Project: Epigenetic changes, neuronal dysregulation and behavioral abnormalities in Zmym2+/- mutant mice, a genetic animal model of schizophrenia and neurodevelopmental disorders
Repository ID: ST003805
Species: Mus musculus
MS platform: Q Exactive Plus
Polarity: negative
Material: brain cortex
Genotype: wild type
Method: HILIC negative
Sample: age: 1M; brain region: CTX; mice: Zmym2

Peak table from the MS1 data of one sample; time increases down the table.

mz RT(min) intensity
172.950 14.62 1.8e5
136.937 14.62 2.8e5
73.030 14.62 2.6e5
172.966 14.62 1.6e5
95.980 14.63 1.4e5
156.944 14.64 1.4e6
123.992 14.64 2.0e5
89.024 14.64 6.0e5
73.030 14.65 2.8e5
112.052 14.65 4.0e5
89.024 14.66 6.3e5
77.970 14.66 2.6e5
123.991 14.67 1.7e5
136.937 14.67 2.5e5
174.059 14.67 1.3e5
108.996 14.69 1.0e6
95.980 14.69 1.7e5
73.030 14.70 2.8e5
136.937 14.71 2.6e5
123.992 14.71 2.0e5
172.951 14.71 1.6e5
122.976 14.72 1.4e6
90.986 14.72 5.0e5
172.965 14.72 1.5e5
73.030 14.73 2.6e5
123.992 14.73 1.8e5
78.967 14.74 1.8e5
95.980 14.74 1.6e5
89.024 14.74 6.3e5
124.999 14.76 1.7e5
123.992 14.76 2.1e5
172.950 14.77 1.6e5
122.976 14.77 1.4e6
108.996 14.77 1.2e6
172.952 14.77 1.5e5
90.986 14.78 5.2e5
172.965 14.78 1.5e5
73.030 14.79 2.8e5
154.954 14.79 1.3e5
177.040 14.79 2.5e5
124.999 14.79 1.8e5
89.024 14.80 5.2e5
136.937 14.81 2.5e5
108.996 14.82 1.4e6
154.942 14.82 2.7e5
77.970 14.82 2.6e5
73.030 14.82 2.7e5
90.986 14.84 6.4e5
95.980 14.84 1.7e5
89.024 14.85 4.9e5
122.976 14.85 1.2e6
90.986 14.86 6.9e5
73.030 14.86 2.5e5
95.980 14.86 1.4e5
172.966 14.87 1.3e5
124.999 14.87 1.8e5
123.992 14.88 2.4e5
95.980 14.89 1.6e5
77.970 14.89 3.0e5
123.991 14.90 2.2e5
73.030 14.90 2.7e5
172.951 14.91 1.3e5
248.974 14.91 1.0e6
123.992 14.92 2.1e5
154.942 14.93 1.4e5
73.030 14.95 2.9e5
136.937 14.95 2.5e5
124.999 14.95 2.0e5
77.970 14.95 2.9e5
172.966 14.95 1.4e5
123.992 14.96 2.5e5
95.980 14.97 1.6e5
90.986 14.97 7.8e5
122.976 14.97 1.1e6
172.951 14.98 1.3e5
89.024 14.99 4.5e5
124.999 15.00 2.1e5
154.954 15.00 1.2e5
136.937 15.00 2.4e5
123.012 15.02 2.0e5
95.980 15.02 1.6e5
77.970 15.03 3.1e5
123.992 15.04 2.5e5
123.012 15.04 2.5e5
122.976 15.04 1.0e6
95.980 15.04 1.6e5
172.950 15.05 1.2e5
124.999 15.05 2.1e5
136.937 15.08 2.3e5
89.024 15.09 4.6e5
77.970 15.11 3.1e5
73.030 15.11 2.6e5
174.059 15.11 1.2e5
123.992 15.12 2.5e5
95.980 15.12 1.6e5
154.941 15.12 1.2e5
90.986 15.12 1.1e6
124.999 15.12 2.4e5
172.950 15.12 1.2e5
77.970 15.13 3.2e5
123.012 15.13 2.4e5
123.992 15.14 2.6e5
136.937 15.15 2.3e5
122.976 15.15 8.2e5
123.012 15.15 2.8e5
160.912 15.15 1.2e5
155.947 15.15 1.5e6
77.970 15.16 3.4e5
155.947 15.17 1.5e6
73.030 15.17 2.6e5
123.012 15.19 3.4e5
122.976 15.20 7.8e5
123.992 15.22 2.6e5
97.988 15.22 1.3e5
155.947 15.22 1.4e6
73.030 15.22 2.8e5
89.024 15.24 4.2e5
73.030 15.24 2.7e5
123.992 15.24 2.6e5
124.999 15.24 2.4e5
156.944 15.25 9.0e5
95.980 15.25 1.5e5
77.970 15.27 3.4e5
123.992 15.27 2.7e5
124.999 15.28 2.1e5
124.999 15.30 2.8e5
73.030 15.30 2.5e5
123.057 15.30 1.4e5
123.012 15.32 4.3e5
254.961 15.32 1.6e5
122.976 15.33 7.5e5
124.999 15.33 2.4e5
95.980 15.33 1.2e5
123.012 15.33 4.5e5
123.992 15.34 2.4e5
77.970 15.34 3.1e5
90.986 15.35 1.4e6
89.024 15.35 3.9e5
123.056 15.35 1.4e5
77.970 15.37 3.2e5
193.054 15.38 2.6e5
73.030 15.38 2.5e5
122.976 15.39 6.6e5
123.012 15.39 5.2e5
154.942 15.39 2.0e5
123.056 15.39 1.5e5
155.947 15.41 1.2e6
77.970 15.42 3.5e5
123.992 15.42 2.5e5
77.970 15.44 3.6e5
95.980 15.44 1.4e5
123.056 15.44 1.5e5
123.012 15.45 6.5e5
122.976 15.45 5.7e5
110.993 15.45 1.2e5
73.030 15.46 2.5e5
124.999 15.46 2.5e5
136.937 15.46 1.7e5
95.980 15.47 1.4e5
123.012 15.47 6.4e5
77.970 15.47 3.7e5
123.992 15.47 2.7e5
122.976 15.48 5.4e5
73.030 15.48 2.6e5
124.999 15.48 2.3e5
123.056 15.48 1.5e5
130.087 15.49 1.2e5
155.947 15.51 1.2e6
122.976 15.51 4.9e5
123.992 15.51 2.6e5
136.937 15.51 1.8e5
124.999 15.52 2.4e5
110.993 15.53 1.4e5
123.992 15.53 2.4e5
176.043 15.55 4.9e5
122.976 15.56 4.5e5
123.056 15.56 1.8e5
77.970 15.57 3.8e5
136.937 15.57 1.6e5
130.087 15.57 1.3e5
124.999 15.58 2.5e5
73.030 15.58 2.6e5
124.999 15.60 2.2e5
89.024 15.60 3.4e5
91.985 15.61 1.2e5
122.976 15.61 4.8e5
123.992 15.61 2.7e5
123.056 15.62 2.0e5
124.999 15.63 2.6e5
136.937 15.63 1.7e5
77.970 15.64 3.6e5
123.992 15.64 2.5e5
123.056 15.64 2.0e5
118.041 15.64 1.3e5
95.980 15.64 1.2e5
91.985 15.64 1.2e5
155.947 15.64 1.0e6
123.056 15.66 2.0e5
95.980 15.66 1.2e5
124.999 15.66 2.8e5
